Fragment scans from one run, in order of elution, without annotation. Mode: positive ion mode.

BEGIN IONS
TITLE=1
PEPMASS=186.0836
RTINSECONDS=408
69.036 29
70.065 25
81.035 33
84.046 29
96.047 100
97.030 25
98.061 45
126.058 28
138.059 55
144.071 41
END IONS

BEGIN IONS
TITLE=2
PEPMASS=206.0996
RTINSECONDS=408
60.045 16
69.034 21
84.047 30
96.048 100
97.030 17
98.064 45
109.033 23
126.060 68
138.059 77
144.070 47
END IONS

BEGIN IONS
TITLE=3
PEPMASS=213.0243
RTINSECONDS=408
57.023 15
68.050 15
69.036 15
70.065 100
81.037 15
86.052 15
97.034 22
98.036 15
98.989 15
116.074 22
END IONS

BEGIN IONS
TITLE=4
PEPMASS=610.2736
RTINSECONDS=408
126.061 8
138.061 15
144.071 8
168.070 6
186.079 28
187.085 9
188.088 8
204.094 100
205.097 18
206.094 27
END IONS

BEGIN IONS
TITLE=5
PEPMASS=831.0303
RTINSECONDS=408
138.058 5
144.066 7
168.074 5
170.069 5
186.083 12
187.089 5
204.094 41
205.097 12
427.001 100
831.027 33
END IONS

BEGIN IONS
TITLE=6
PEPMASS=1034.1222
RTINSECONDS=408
55.913 2
75.964 2
132.952 2
151.877 2
178.058 2
199.145 2
427.010 49
630.087 27
831.023 100
1034.118 8
END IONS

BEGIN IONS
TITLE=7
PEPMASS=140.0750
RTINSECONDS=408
50.074 28
53.036 14
54.992 28
56.966 28
66.055 14
71.954 28
80.978 42
96.051 28
98.051 28
98.984 100
END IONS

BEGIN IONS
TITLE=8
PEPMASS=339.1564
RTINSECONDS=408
60.047 11
98.064 11
112.089 11
126.060 16
136.069 100
138.064 27
144.070 27
155.084 16
168.072 16
186.085 16
END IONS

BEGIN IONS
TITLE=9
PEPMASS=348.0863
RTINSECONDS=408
97.032 4
136.067 100
END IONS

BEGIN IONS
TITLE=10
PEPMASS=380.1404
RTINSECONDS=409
97.031 6
136.067 100
END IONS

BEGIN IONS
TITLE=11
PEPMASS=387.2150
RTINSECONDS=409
61.073 13
70.068 25
75.066 13
84.033 13
118.049 25
158.101 25
175.124 50
184.079 25
233.061 25
272.184 100
END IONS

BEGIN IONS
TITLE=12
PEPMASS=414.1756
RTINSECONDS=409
46.039 33
57.034 67
66.986 67
67.089 33
84.043 67
130.058 67
144.071 67
184.081 67
246.107 100
272.177 67
END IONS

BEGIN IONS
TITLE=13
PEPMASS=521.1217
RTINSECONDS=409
130.053 12
140.021 8
170.034 19
243.052 53
245.067 39
259.051 16
277.060 100
343.054 12
418.086 12
446.080 16
END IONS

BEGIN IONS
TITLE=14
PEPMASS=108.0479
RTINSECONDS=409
41.964 29
44.935 29
46.935 29
47.934 29
53.042 67
54.036 33
78.038 67
80.051 100
81.051 67
89.027 33
END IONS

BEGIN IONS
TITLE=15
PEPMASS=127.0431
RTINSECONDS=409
42.021 33
43.029 67
51.023 33
53.038 100
54.040 33
63.016 33
68.052 33
79.057 33
81.031 33
82.891 33
END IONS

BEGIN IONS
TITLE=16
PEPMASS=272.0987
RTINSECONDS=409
75.029 23
95.063 23
107.062 34
123.058 34
151.055 57
153.070 100
168.012 23
169.070 57
179.053 23
197.056 75
END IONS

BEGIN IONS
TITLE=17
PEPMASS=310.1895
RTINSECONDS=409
70.067 100
76.024 20
78.020 50
84.047 20
98.064 19
116.072 31
118.017 15
126.061 17
130.051 18
213.132 74
END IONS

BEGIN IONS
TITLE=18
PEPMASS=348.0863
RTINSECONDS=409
97.031 4
136.067 100
END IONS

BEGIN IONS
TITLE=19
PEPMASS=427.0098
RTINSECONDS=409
97.030 4
119.038 2
136.067 100
137.067 2
200.940 1
END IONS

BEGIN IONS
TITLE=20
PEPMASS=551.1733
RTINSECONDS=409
99.077 2
126.060 2
129.071 2
136.065 66
137.072 5
147.073 2
339.153 3
347.017 3
348.081 100
551.173 3
END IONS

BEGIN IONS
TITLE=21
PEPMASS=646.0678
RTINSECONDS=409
136.064 5
312.939 4
330.945 4
348.075 6
420.002 4
442.975 100
460.990 5
516.019 4
534.019 5
646.058 19
END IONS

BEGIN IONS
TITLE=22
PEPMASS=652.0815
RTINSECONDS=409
70.065 3
83.948 3
163.165 3
208.241 3
336.967 6
366.149 6
369.024 6
442.978 18
448.988 100
646.326 6
END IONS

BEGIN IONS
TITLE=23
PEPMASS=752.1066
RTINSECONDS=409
136.064 15
186.087 4
204.094 7
212.153 4
215.108 7
348.091 100
448.991 15
562.008 7
734.047 7
743.275 7
END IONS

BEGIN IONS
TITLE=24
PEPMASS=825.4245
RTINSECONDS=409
97.032 6
136.067 6
175.958 6
348.081 10
405.032 13
485.022 6
597.391 6
727.444 31
809.042 18
825.429 100
END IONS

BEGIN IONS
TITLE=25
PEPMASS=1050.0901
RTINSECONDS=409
116.961 8
134.904 8
148.984 8
218.014 8
290.052 16
734.954 16
825.445 41
846.996 100
928.142 16
1050.106 25
END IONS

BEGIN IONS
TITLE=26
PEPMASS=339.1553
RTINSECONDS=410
60.045 18
84.051 27
86.097 36
97.032 18
98.064 27
126.058 18
136.070 100
138.059 45
144.075 61
181.066 36
END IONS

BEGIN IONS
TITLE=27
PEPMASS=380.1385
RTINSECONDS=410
70.068 28
76.023 55
84.044 28
123.056 69
130.054 28
154.058 41
171.080 100
181.067 28
211.077 28
256.096 41
END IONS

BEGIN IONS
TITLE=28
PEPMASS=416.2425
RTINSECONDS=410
70.064 18
85.103 7
112.092 11
129.061 7
157.117 7
175.132 7
226.125 7
255.153 18
399.206 11
416.243 100
END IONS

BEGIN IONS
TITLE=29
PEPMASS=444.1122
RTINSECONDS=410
90.868 18
97.038 18
101.076 18
136.067 100
144.065 36
186.079 36
232.096 36
259.096 36
264.118 53
416.249 71
END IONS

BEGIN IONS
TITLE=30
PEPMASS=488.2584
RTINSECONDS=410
84.087 7
116.079 10
123.056 7
129.104 100
226.123 20
227.073 7
244.137 20
355.183 10
373.194 10
488.265 32
END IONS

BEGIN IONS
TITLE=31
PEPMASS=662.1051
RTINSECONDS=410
70.069 33
105.937 33
116.917 33
124.059 33
129.103 100
204.086 33
226.136 33
488.274 100
540.100 100
546.195 67
END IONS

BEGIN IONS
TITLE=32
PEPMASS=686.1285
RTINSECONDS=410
136.067 21
232.092 21
250.100 4
428.056 100
450.034 22
524.080 84
542.091 34
546.067 5
564.072 17
664.148 3
END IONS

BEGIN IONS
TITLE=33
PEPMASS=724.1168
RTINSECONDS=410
97.030 7
136.064 14
250.105 44
314.976 17
450.040 66
488.035 19
546.057 17
564.069 45
584.046 24
602.061 100
END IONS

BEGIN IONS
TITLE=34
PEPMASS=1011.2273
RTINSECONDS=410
524.083 5
542.094 7
646.094 1
664.140 100
1011.225 2
END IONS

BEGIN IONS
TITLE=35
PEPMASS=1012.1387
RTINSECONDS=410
186.083 2
204.098 11
405.029 2
524.064 7
542.088 11
543.086 7
608.128 3
664.151 86
665.144 100
809.038 7
END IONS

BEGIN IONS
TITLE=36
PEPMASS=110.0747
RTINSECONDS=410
42.036 11
43.041 11
48.028 11
49.061 23
56.050 100
66.036 45
81.048 23
82.057 34
83.068 45
93.051 34
END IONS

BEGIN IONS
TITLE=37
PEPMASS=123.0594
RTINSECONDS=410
41.028 6
42.035 23
51.024 1
53.039 17
78.036 29
80.051 100
82.054 2
96.047 3
106.035 1
123.061 13
END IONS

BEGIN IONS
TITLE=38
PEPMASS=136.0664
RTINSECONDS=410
55.029 2
65.013 10
67.029 10
80.052 7
92.028 25
94.041 12
109.055 4
119.038 100
123.059 4
136.065 52
END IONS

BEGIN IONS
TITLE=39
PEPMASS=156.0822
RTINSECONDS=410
56.051 10
66.035 3
68.050 3
81.048 9
82.054 17
83.063 68
93.047 42
95.063 11
110.074 100
111.059 1
END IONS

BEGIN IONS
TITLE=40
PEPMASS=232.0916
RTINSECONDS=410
70.064 35
82.054 25
83.062 70
93.046 58
97.032 27
110.076 100
136.064 73
173.071 25
186.085 38
204.092 57
END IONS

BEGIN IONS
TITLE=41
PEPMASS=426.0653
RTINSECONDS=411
97.032 15
119.038 1
136.067 100
END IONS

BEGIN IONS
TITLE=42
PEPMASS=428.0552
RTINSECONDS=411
97.032 4
136.064 100
137.067 2
232.096 2
232.955 2
250.100 2
312.068 2
330.081 2
348.083 9
END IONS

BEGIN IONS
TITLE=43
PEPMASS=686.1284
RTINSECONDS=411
136.065 25
232.090 15
250.102 6
428.053 100
450.037 22
524.080 45
542.091 27
546.064 6
564.076 19
664.140 4
END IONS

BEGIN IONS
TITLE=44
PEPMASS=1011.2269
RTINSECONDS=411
232.094 1
296.964 1
428.056 1
450.037 6
524.077 3
542.091 4
546.058 2
564.079 5
664.148 100
END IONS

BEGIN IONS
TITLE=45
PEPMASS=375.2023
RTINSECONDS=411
62.967 21
70.064 21
80.975 65
84.082 45
98.990 100
102.057 48
129.103 35
130.095 35
258.161 28
375.205 37
END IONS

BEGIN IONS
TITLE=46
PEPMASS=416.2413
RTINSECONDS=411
70.067 19
115.089 5
155.087 5
158.096 5
255.160 20
312.177 9
374.212 5
381.199 5
399.209 10
416.243 100
END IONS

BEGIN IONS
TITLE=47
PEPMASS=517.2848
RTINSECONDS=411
97.030 18
129.107 100
136.065 18
185.097 61
199.054 12
228.144 18
256.137 18
262.155 29
314.176 18
416.238 29
END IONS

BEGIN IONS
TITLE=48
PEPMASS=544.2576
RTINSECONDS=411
136.065 100
137.061 10
232.090 21
348.081 16
359.164 16
428.056 93
430.059 26
444.112 16
526.260 13
544.256 16
END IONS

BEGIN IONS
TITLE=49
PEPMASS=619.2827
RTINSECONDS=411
88.043 3
123.056 7
258.116 7
288.133 7
304.156 7
316.125 56
387.166 100
458.246 7
472.247 7
486.242 17
END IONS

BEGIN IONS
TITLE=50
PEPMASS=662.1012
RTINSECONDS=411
99.095 33
120.086 33
136.067 100
154.972 33
171.112 33
182.198 33
316.130 100
387.168 100
426.035 100
540.055 67
END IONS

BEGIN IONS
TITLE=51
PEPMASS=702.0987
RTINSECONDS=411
207.115 9
232.103 9
250.100 26
270.050 9
312.942 13
330.952 18
348.081 9
465.998 100
562.041 44
580.048 97
END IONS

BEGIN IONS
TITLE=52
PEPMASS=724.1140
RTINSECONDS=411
122.983 7
136.064 35
232.096 11
250.109 35
466.010 11
488.029 39
562.025 11
580.052 11
584.059 33
602.058 100
END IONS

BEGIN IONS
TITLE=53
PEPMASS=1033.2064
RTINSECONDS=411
178.974 10
348.073 10
564.082 76
584.039 10
602.061 19
686.126 100
724.128 10
893.160 14
911.146 19
1033.201 34
END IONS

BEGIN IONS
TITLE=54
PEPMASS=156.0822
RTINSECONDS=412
54.036 1
56.051 9
66.036 3
68.051 4
81.048 11
82.054 17
83.064 67
93.049 43
95.063 9
110.076 100
END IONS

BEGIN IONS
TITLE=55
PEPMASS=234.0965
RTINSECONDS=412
56.050 7
78.036 3
80.050 5
83.063 5
84.047 14
93.047 2
106.033 2
110.076 9
123.059 100
155.077 2
END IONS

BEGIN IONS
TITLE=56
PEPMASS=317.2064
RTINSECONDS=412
46.066 42
70.067 42
88.090 32
106.034 32
115.092 32
119.088 32
123.061 100
147.088 53
173.098 42
317.206 53
END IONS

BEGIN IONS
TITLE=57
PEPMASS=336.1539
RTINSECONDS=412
84.046 58
87.057 13
98.989 16
126.057 100
133.063 29
138.058 18
144.068 7
168.068 4
181.064 4
204.098 7
END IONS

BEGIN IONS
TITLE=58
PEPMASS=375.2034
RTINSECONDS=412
84.082 68
86.103 11
100.043 21
102.058 45
126.055 33
129.108 74
130.088 55
147.115 64
258.154 21
375.206 100
END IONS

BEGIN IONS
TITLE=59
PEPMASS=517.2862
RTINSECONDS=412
70.065 8
84.084 8
129.104 32
136.062 13
185.111 13
262.148 17
314.182 17
333.189 13
450.023 13
517.289 100
END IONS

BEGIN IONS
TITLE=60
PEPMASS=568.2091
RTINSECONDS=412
123.059 2
177.040 6
211.086 2
231.057 4
288.081 2
421.113 4
439.098 5
493.106 4
517.305 6
568.213 100
END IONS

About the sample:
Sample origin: Homo sapiens
Mass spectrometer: ABI Sciex 6600 TripleTOF
Genotype: wild type
Strain: MCF-7
Material: breast cancer cells
Sample: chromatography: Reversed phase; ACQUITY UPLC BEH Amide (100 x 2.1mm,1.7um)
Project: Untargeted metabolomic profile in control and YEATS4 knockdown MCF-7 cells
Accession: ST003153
